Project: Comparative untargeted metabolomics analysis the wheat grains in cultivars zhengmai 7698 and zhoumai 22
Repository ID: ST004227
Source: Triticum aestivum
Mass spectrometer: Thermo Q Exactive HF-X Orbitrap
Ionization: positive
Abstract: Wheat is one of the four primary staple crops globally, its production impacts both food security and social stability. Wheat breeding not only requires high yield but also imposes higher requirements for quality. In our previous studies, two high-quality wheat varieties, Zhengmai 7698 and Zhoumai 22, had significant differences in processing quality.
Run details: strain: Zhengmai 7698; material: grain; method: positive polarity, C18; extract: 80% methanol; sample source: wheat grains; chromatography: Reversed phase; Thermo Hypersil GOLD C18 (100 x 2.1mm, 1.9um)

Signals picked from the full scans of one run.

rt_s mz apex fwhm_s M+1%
74 122.925 1.8e8 3 1
74 542.731 1.5e8 2 7
74 206.886 1.1e8 3 2
74 458.770 9.5e7 2 6
74 274.873 3.8e7 3 -
74 526.758 3.4e7 2 -
74 374.809 3.3e7 2 -
74 251.031 8.9e7 2 6
75 465.041 4.7e7 2 14
75 213.075 4.5e7 3 6
75 292.934 3.5e7 2 -
75 208.973 2.5e8 3 5
75 189.160 1.0e8 4 10
75 378.982 5.2e7 2 7
75 236.080 4.6e7 2 -
76 381.079 8.7e8 5 15
76 175.119 5.3e8 3 7
76 171.017 1.3e8 3 5
76 198.124 5.5e7 3 10
76 156.077 3.7e7 6 6
76 112.896 3.6e7 3 -
76 134.045 3.5e7 2 -
76 455.012 3.0e7 3 14
76 187.144 2.9e7 2 -
77 133.061 4.5e8 3 5
77 222.029 6.8e7 5 5
77 475.177 4.0e7 4 19
77 116.034 3.0e7 3 5
78 130.050 1.0e8 2 8
78 134.045 8.1e7 2 5
78 309.058 4.2e7 3 11
78 184.073 4.0e8 4 5
78 296.066 2.5e8 3 9
78 147.076 5.6e7 4 6
79 258.110 1.1e9 3 9
79 104.107 5.6e8 3 8
79 148.060 4.2e8 2 6
79 221.042 5.0e7 3 6
79 120.066 4.0e7 3 -
79 221.186 1.3e8 3 12
79 222.020 1.2e8 3 5
80 184.064 2.3e8 4 6
80 156.042 2.3e8 2 6
80 273.121 8.3e7 2 11
80 375.189 3.1e7 3 12
81 257.147 4.2e7 2 12
81 140.068 4.2e7 2 -
81 352.244 3.1e7 2 20
81 118.086 1.7e10 3 5
81 119.084 7.2e7 4 6
81 455.116 7.1e7 3 19
81 235.165 1.1e9 4 11
81 132.102 5.0e7 5 8
82 652.229 8.3e7 2 27
82 138.055 5.9e7 1 -
82 159.051 3.5e7 4 -
82 104.108 9.1e7 3 -
82 490.177 3.4e7 3 22
83 543.132 5.3e8 3 20
83 381.079 3.7e8 3 15
83 705.185 8.7e7 3 25
83 363.069 7.5e7 3 14
83 637.230 3.4e7 5 16
83 525.122 3.4e7 2 18
83 109.029 3.2e7 2 12
83 118.089 2.3e8 3 3
83 665.169 4.5e7 3 27
83 265.112 2.7e7 5 16
84 138.055 2.8e8 5 9
84 127.039 2.1e8 7 8
84 348.070 1.3e8 4 12
84 116.071 1.2e8 4 6
84 145.050 9.4e7 7 6
84 465.208 8.2e7 5 20
84 176.092 6.0e7 5 6
84 162.113 5.3e7 9 8
84 189.124 3.3e7 4 8
84 129.066 3.1e7 4 -
84 238.092 3.0e7 4 -
84 289.092 3.0e7 6 15
84 191.103 3.0e7 4 9
84 649.218 2.9e7 4 22
84 308.091 5.6e8 5 11
84 146.092 2.1e8 4 6
84 325.113 1.1e8 6 15
84 263.171 7.1e7 4 12
84 268.104 6.8e7 5 10
84 136.062 6.3e7 5 5
84 144.102 5.6e7 7 9
84 205.118 3.4e7 5 7
84 487.166 3.3e7 5 24
84 260.197 3.2e7 4 14
84 267.086 2.8e7 6 17
85 229.155 4.1e8 7 13
86 241.155 1.6e8 6 12
86 152.057 3.9e7 6 5
86 644.239 2.8e7 9 28
87 460.202 6.8e7 5 22
87 160.133 2.4e8 6 10
87 622.255 6.8e7 5 26
90 522.203 4.5e7 14 20
90 360.150 3.9e7 15 14
90 527.158 3.4e8 13 20
90 365.105 2.5e8 14 14
90 689.211 5.0e7 14 27
90 524.150 3.5e7 11 39
91 443.123 4.4e7 10 34
93 396.035 3.9e7 17 21
93 275.993 4.5e7 24 -
94 182.081 6.7e7 8 11
94 123.044 3.0e7 16 8
94 136.076 3.6e7 9 8
96 272.065 3.2e7 20 5
100 160.133 3.3e7 11 -
101 146.092 4.1e7 5 -
105 146.092 5.8e7 4 -
106 348.070 3.5e7 8 -
112 689.211 5.9e7 6 27
113 124.039 4.9e7 13 7
113 465.208 3.9e7 6 22
115 146.092 2.5e8 7 6
118 160.133 4.9e7 8 -
120 308.091 3.9e8 8 11
121 124.040 3.4e7 5 -
122 118.086 1.7e8 9 -
123 160.133 7.4e7 5 -
131 229.155 2.5e8 36 13
134 215.016 5.3e7 9 7
137 160.133 1.8e8 15 9
144 118.086 7.6e7 29 -
153 163.977 7.8e7 181 3
164 118.087 5.5e7 4 -
173 182.081 4.6e7 16 -
174 132.102 4.5e7 19 -
185 118.086 4.4e7 14 -
190 132.102 4.5e7 8 -
200 136.062 3.2e7 10 -
200 118.087 3.0e7 2 -
208 132.102 1.3e8 43 -
209 136.062 4.9e7 13 6
210 268.104 1.0e8 22 -
216 118.087 2.9e7 6 -
220 118.087 3.0e7 4 -
223 118.086 2.7e7 5 -
232 149.961 2.8e7 7 -
243 136.062 2.9e7 8 -
277 152.057 4.3e7 5 5
283 174.149 3.2e7 11 10
286 649.194 5.1e8 5 29
286 644.239 1.9e8 5 28
286 333.083 7.5e7 6 28
286 267.086 6.5e7 5 15
286 207.065 5.2e7 5 12
286 681.131 4.2e7 5 28
286 680.124 3.4e7 5 -
286 665.168 3.2e7 5 27
288 679.205 7.6e7 5 30
288 487.142 6.4e7 5 23
288 171.065 2.8e7 5 9
291 130.159 4.2e7 9 9
292 374.108 6.8e7 5 18
294 265.080 5.9e7 5 11
294 127.050 4.7e7 4 6
295 164.985 3.8e7 49 -
300 120.081 6.4e8 5 0
300 166.086 5.9e8 5 11
300 121.084 6.2e7 5 4
301 345.131 4.0e7 5 17
301 474.174 3.2e7 5 24
303 631.185 4.1e7 7 26
303 404.153 3.1e7 5 16
304 525.307 1.4e8 5 31
304 242.100 1.3e8 5 10
304 220.118 1.0e8 5 9
305 116.986 3.1e7 37 -
308 539.323 3.8e8 5 33
308 293.161 1.0e8 5 14
308 405.211 4.4e7 7 20
309 531.169 6.4e7 5 23
310 528.133 4.1e7 4 22
310 323.172 2.8e7 5 16
312 277.166 6.7e7 5 14
313 146.060 3.8e8 2 10
313 337.187 9.5e7 5 18
313 143.073 6.7e7 2 13
313 441.100 4.7e7 5 21
313 151.039 3.2e7 6 -
314 188.071 3.3e9 5 13
314 205.097 1.6e9 4 13
314 144.081 3.1e8 5 11
314 159.092 1.6e8 5 11
314 170.060 1.2e8 5 12
314 227.079 1.1e8 5 12
314 307.177 8.6e7 5 16
314 117.058 6.8e7 5 8
314 115.055 5.3e7 5 10
314 160.076 3.7e7 5 9
315 118.065 3.0e8 5 10
315 132.081 1.1e8 5 12
315 130.065 4.7e7 5 9
